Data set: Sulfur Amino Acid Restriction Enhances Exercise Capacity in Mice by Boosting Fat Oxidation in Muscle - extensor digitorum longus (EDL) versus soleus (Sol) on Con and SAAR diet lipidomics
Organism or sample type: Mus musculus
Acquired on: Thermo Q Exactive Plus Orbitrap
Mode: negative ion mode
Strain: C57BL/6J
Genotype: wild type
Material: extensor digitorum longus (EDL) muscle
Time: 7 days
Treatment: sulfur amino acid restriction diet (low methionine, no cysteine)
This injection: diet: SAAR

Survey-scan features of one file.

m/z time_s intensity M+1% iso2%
257.139 940 3.3e5 - -
229.144 940 3.2e5 - -
749.704 940 3.2e5 55 -
789.735 940 3.0e5 - -
231.087 940 2.9e5 - -
830.629 940 2.9e5 - -
397.226 940 2.8e5 - -
733.566 940 2.8e5 63 -
313.239 940 2.7e5 - -
668.516 940 2.7e5 - -
413.155 940 2.7e5 - -
315.145 940 2.7e5 - -
740.560 940 2.7e5 - -
664.965 940 2.7e5 - -
257.103 940 2.7e5 - -
201.904 940 2.6e5 - -
315.181 940 2.6e5 - -
299.187 940 2.5e5 - -
279.164 940 2.5e5 - -
678.497 940 2.3e5 - -
379.083 940 2.3e5 - -
808.280 940 2.3e5 - -
870.565 940 2.3e5 - -
543.442 940 2.2e5 - -
321.211 940 2.1e5 - -
803.750 940 2.0e5 - -
255.087 940 1.9e5 - -
231.124 940 1.8e5 - -
281.176 940 1.8e5 - -
341.161 940 1.8e5 - -
979.746 940 1.8e5 - -
521.494 940 1.8e5 - -
203.905 940 1.8e5 - -
343.213 940 1.8e5 - -
981.769 940 1.8e5 - -
417.213 940 1.7e5 - -
285.171 940 1.7e5 - -
872.542 940 1.7e5 - -
828.654 940 1.7e5 - -
761.704 940 1.6e5 - -
835.300 940 1.6e5 - -
551.541 940 1.6e5 - -
357.192 940 1.6e5 - -
337.206 940 1.6e5 - -
271.192 940 1.5e5 - -
301.202 940 1.4e5 - -
747.724 940 1.3e5 - -
691.556 941 9.7e5 48 30
650.574 941 8.9e5 47 -
745.609 941 8.1e5 - -
626.529 941 6.9e5 - -
928.681 941 6.7e5 42 -
309.174 941 6.3e5 - -
463.251 941 6.1e5 36 -
774.637 941 5.3e5 53 -
955.701 941 5.0e5 - -
771.631 941 4.8e5 43 -
628.483 941 4.7e5 - -
204.904 941 4.5e5 - -
285.207 941 4.3e5 - -
249.150 941 3.8e5 - -
758.571 941 3.8e5 - -
463.377 941 3.8e5 - -
294.179 941 3.7e5 - -
243.160 941 3.5e5 - -
826.640 941 3.2e5 - -
329.161 941 3.2e5 - -
229.108 941 3.2e5 - -
463.284 941 3.1e5 - -
202.903 941 3.0e5 - -
227.093 941 3.0e5 - -
259.119 941 2.9e5 - -
661.651 941 2.8e5 - -
832.642 941 2.7e5 - -
955.846 941 2.6e5 - -
677.680 941 2.3e5 - -
981.711 941 2.3e5 83 -
983.875 941 2.2e5 - -
273.098 941 2.2e5 - -
696.615 941 2.1e5 - -
791.636 941 2.1e5 - -
243.087 941 2.1e5 - -
730.613 941 2.0e5 - -
341.197 941 2.0e5 - -
345.156 941 2.0e5 - -
417.351 941 2.0e5 - -
217.108 941 2.0e5 - -
227.129 941 1.9e5 - -
257.176 941 1.9e5 - -
317.161 941 1.8e5 - -
213.077 941 1.7e5 - -
677.646 941 1.7e5 - -
331.176 941 1.7e5 - -
283.192 941 1.6e5 - -
255.124 941 1.5e5 - -
271.155 941 1.5e5 - -
763.285 941 1.5e5 - -
259.155 941 1.4e5 - -
996.789 941 1.4e5 - -
699.611 943 1.2e6 - -
473.400 943 9.8e5 37 -
653.549 943 8.6e5 31 -
598.517 943 7.8e5 - -
513.324 943 6.8e5 41 -
926.589 943 2.7e5 - -
973.811 943 2.5e5 - -
241.108 943 2.1e5 - -
840.577 943 1.9e5 - -
287.150 943 1.9e5 - -
731.693 943 1.8e5 - -
431.229 943 1.7e5 - -
313.130 943 1.4e5 - -
796.704 943 1.3e5 - -
627.575 944 1.2e6 20 -
860.638 944 8.0e5 - -
718.614 944 7.7e5 - -
797.649 944 7.0e5 - -
744.591 944 4.4e5 - -
816.576 944 2.6e5 - -
670.600 944 2.3e5 - -
794.688 944 1.8e5 - -
734.951 944 1.5e5 - -
940.671 946 8.9e5 47 23
725.560 946 5.5e5 45 -
790.632 946 4.6e5 - -
808.704 946 3.3e5 38 -
929.647 946 2.8e5 - -
673.574 946 2.7e5 - -
797.589 946 2.3e5 - -
750.563 946 1.9e5 - -
782.689 946 1.7e5 - -
931.649 946 1.5e5 - -
701.578 946 1.3e5 - -
887.657 947 3.9e5 64 -
754.547 947 3.0e5 59 -
768.672 947 2.4e5 - -
727.530 947 2.1e5 - -
949.765 947 1.5e5 - -
679.635 947 1.4e5 - -
998.864 947 1.3e5 - -
725.620 948 9.6e5 - -
702.497 948 5.5e5 44 -
645.619 948 2.6e5 48 -
719.485 948 2.2e5 - -
823.588 948 2.1e5 61 -
578.552 950 6.3e5 39 -
753.583 950 4.2e5 - -
553.447 950 2.5e5 - -
930.651 950 2.3e5 - -
676.590 950 1.7e5 - -
580.396 950 1.2e5 - -
675.477 951 1.0e6 48 33
741.320 951 6.5e5 32 -
594.547 951 5.9e5 - -
743.529 951 5.7e5 43 -
723.537 951 5.5e5 59 -
745.707 951 4.6e5 58 18
786.519 951 3.8e5 53 -
538.492 951 2.7e5 - -
505.499 951 2.4e5 - -
966.688 951 1.9e5 50 -
892.567 951 1.6e5 - -
824.663 953 4.2e5 47 -
563.553 953 3.1e5 44 37
813.539 953 2.7e5 52 -
956.661 953 2.1e5 - -
685.505 953 2.0e5 - -
598.587 953 1.3e5 - -
691.697 953 1.1e5 - -
695.526 954 4.9e5 42 -
714.302 954 3.7e5 35 46
862.592 954 1.8e5 - -
888.602 954 1.5e5 - -
694.531 954 1.2e5 - -
627.477 955 6.0e5 - -
698.504 955 3.5e5 - -
609.560 955 2.4e5 47 -
629.475 955 1.9e5 - -
673.651 955 1.8e5 - -
613.505 955 1.6e5 - -
567.421 955 1.6e5 - -
769.621 955 1.6e5 - -
697.505 955 1.4e5 - -
537.489 957 6.8e5 - -
738.661 957 3.2e5 - -
761.592 957 2.2e5 - -
719.691 957 2.0e5 - -
850.608 957 1.4e5 68 -
731.692 957 1.2e5 - -
538.520 958 3.9e5 37 -
746.572 958 3.2e5 50 -
648.557 958 1.7e5 - -
681.529 958 1.7e5 - -
818.628 960 9.4e5 53 38
924.675 960 2.8e5 57 -
701.495 960 2.6e5 - -
647.635 960 2.3e5 49 -
769.544 960 2.1e5 - -
782.650 960 2.1e5 59 -
583.567 960 1.1e5 - -
702.604 961 3.3e5 47 -
495.442 961 2.8e5 - -
513.324 961 2.7e5 48 -
775.755 961 2.2e5 57 -
891.717 961 1.6e5 48 -
836.643 962 8.0e5 75 44
884.579 962 6.2e5 51 -
677.494 962 2.9e5 46 40
709.564 962 2.0e5 59 -
860.535 962 1.5e5 - -
748.520 962 1.3e5 - -
763.513 962 1.2e5 - -
835.647 964 7.0e5 - -
950.692 964 5.3e5 50 18
800.661 964 4.3e5 47 -
984.742 964 3.5e5 67 28
808.666 964 3.4e5 63 -
639.521 964 2.6e5 43 -
745.544 964 2.4e5 - -
724.517 964 2.0e5 - -
901.673 964 1.7e5 - -
785.645 964 1.7e5 47 -
680.512 964 1.5e5 - -
649.589 964 1.4e5 - -
754.577 965 8.6e5 45 -
871.662 965 7.5e5 - -
941.695 965 6.6e5 64 28
653.493 965 4.9e5 41 34
710.643 965 4.5e5 58 -
721.545 965 3.4e5 54 -
596.564 965 2.8e5 - -
535.508 965 1.7e5 - -
813.597 965 1.5e5 - -
854.590 965 1.4e5 - -
858.600 965 1.2e5 - -
828.593 967 6.8e5 55 20
833.760 967 1.7e5 - -
692.343 967 1.3e5 - -
817.580 967 1.2e5 - -
812.661 968 8.3e5 52 16
477.393 968 3.3e5 30 -
480.487 968 2.3e5 - -
683.625 968 2.0e5 - -
955.691 968 1.9e5 - -
640.589 968 1.2e5 - -
723.579 969 5.2e5 56 -
885.708 969 3.1e5 - -
689.682 969 2.8e5 49 -
573.488 969 2.7e5 - -
615.443 969 2.6e5 40 -
969.610 969 2.2e5 81 -
818.591 969 2.2e5 - -
610.579 971 1.0e6 37 -
727.553 971 9.5e5 - -
661.440 971 9.2e5 43 -
805.593 971 8.0e5 - -
997.855 971 4.3e5 61 -
569.437 971 2.1e5 41 -
742.576 971 1.9e5 - -
743.443 971 1.8e5 - -
886.591 971 1.5e5 - -
617.458 971 1.4e5 - -
479.483 972 6.2e5 - -
900.670 972 2.7e5 - -
805.765 972 1.9e5 75 -
665.537 972 1.5e5 - -
733.708 972 1.5e5 57 -
973.809 972 1.4e5 69 -
713.537 972 1.4e5 - -
647.484 974 6.9e5 46 30
592.568 974 6.8e5 39 -
501.431 974 6.2e5 40 -
670.532 974 6.1e5 - -
844.688 974 4.7e5 - -
673.504 974 4.6e5 - -
597.584 974 3.1e5 - -
798.603 974 2.9e5 50 -
820.645 974 2.7e5 49 35
637.591 974 2.4e5 - -
421.405 974 1.7e5 - -
824.741 974 1.4e5 - -
977.730 974 1.4e5 - -
752.551 974 1.3e5 - -
703.592 975 1.2e6 52 39
806.605 975 4.6e5 - -
653.470 975 2.7e5 39 -
701.323 975 2.3e5 55 -
713.622 975 2.1e5 72 -
791.749 975 1.9e5 52 -
926.686 975 1.8e5 55 -
646.487 975 1.6e5 - -
823.740 975 1.4e5 - -
851.771 975 1.4e5 80 -
613.505 975 1.2e5 - -
827.598 976 3.9e5 - -
519.421 976 1.2e5 - -
749.594 978 2.4e5 66 -
523.473 978 2.3e5 - -
819.597 978 1.7e5 - -
800.589 978 1.5e5 - -
847.664 978 1.4e5 - -
624.557 979 3.8e5 - -
591.453 979 2.0e5 - -
546.525 979 1.8e5 - -
657.604 979 1.3e5 - -
832.645 981 5.8e5 60 38
846.601 981 3.5e5 52 -
313.217 981 2.6e5 - -
859.662 981 2.5e5 50 -
938.692 981 1.7e5 - -
671.620 981 1.4e5 - -
710.315 981 1.2e5 - -
877.784 982 1.4e5 60 -
754.656 982 1.4e5 - -
825.629 982 1.2e5 - -
672.504 982 1.1e5 - -
700.519 983 1.2e6 36 -
776.418 983 1.1e6 45 12
696.548 983 4.4e5 - -
656.511 983 3.5e5 - -
699.522 983 3.3e5 - -
799.662 983 3.0e5 - -
872.616 983 2.5e5 - -
931.661 983 2.5e5 67 41
703.697 983 2.5e5 57 -
822.603 983 2.1e5 - -
521.437 983 1.9e5 - -
773.738 983 1.6e5 69 -
653.002 983 1.2e5 - -
876.680 985 9.9e5 54 18
533.530 985 3.8e5 44 -
299.202 985 3.2e5 - -
731.580 985 2.5e5 36 -
810.719 985 1.6e5 - -
882.707 985 1.3e5 - -
747.723 986 7.1e5 52 15
848.617 986 2.2e5 52 -
549.525 986 2.0e5 - -
618.584 986 1.6e5 - -
681.580 988 7.9e5 50 -
657.580 988 5.4e5 41 -
630.560 988 3.9e5 53 33
527.339 988 2.6e5 36 -
659.481 988 1.5e5 - -
650.572 988 1.2e5 - -
680.577 989 7.4e5 - -
787.755 989 3.8e5 58 27
773.588 989 3.7e5 47 -
944.658 989 3.0e5 60 53
625.438 989 3.0e5 47 -
687.666 989 2.9e5 42 -
853.676 989 2.5e5 37 -
899.722 989 2.5e5 - -
594.583 989 1.7e5 - -
845.797 989 1.5e5 - -
986.659 989 1.4e5 77 -
815.562 989 1.4e5 - -
674.588 989 1.2e5 - -
698.632 990 4.3e5 - -
718.315 990 1.6e5 - -
912.715 990 1.5e5 - -
690.605 990 1.4e5 - -
682.527 990 1.2e5 - -
756.592 992 9.0e5 40 -
644.598 992 4.5e5 58 -
724.644 992 4.2e5 57 -
723.561 992 3.5e5 39 -
501.431 992 2.8e5 41 -
557.437 992 2.7e5 44 -
655.508 993 4.6e5 - -
771.560 993 2.6e5 - -
726.535 993 2.4e5 - -
979.743 993 2.3e5 69 -
642.562 993 2.2e5 - -
730.527 993 1.8e5 43 -
657.510 993 1.8e5 - -
573.502 993 1.5e5 - -
753.652 993 1.2e5 - -
742.332 995 6.0e5 36 43
789.625 995 5.4e5 72 -
627.560 995 4.8e5 37 30
641.537 995 3.0e5 - -
705.507 995 1.7e5 - -
635.526 995 1.6e5 - -
606.583 995 1.4e5 - -
637.589 995 1.3e5 - -
255.197 995 1.2e5 - -
571.452 996 8.1e5 46 -
654.579 996 5.9e5 44 18
709.541 996 4.2e5 54 -
669.580 996 3.0e5 49 -
761.737 996 1.6e5 - -
807.608 996 1.4e5 - -
679.510 997 7.0e5 48 33
876.721 997 5.0e5 30 -
750.532 997 2.2e5 - -
547.546 997 1.9e5 - -
563.540 997 1.6e5 - -
981.872 997 1.3e5 - -
685.542 999 1.1e6 44 12
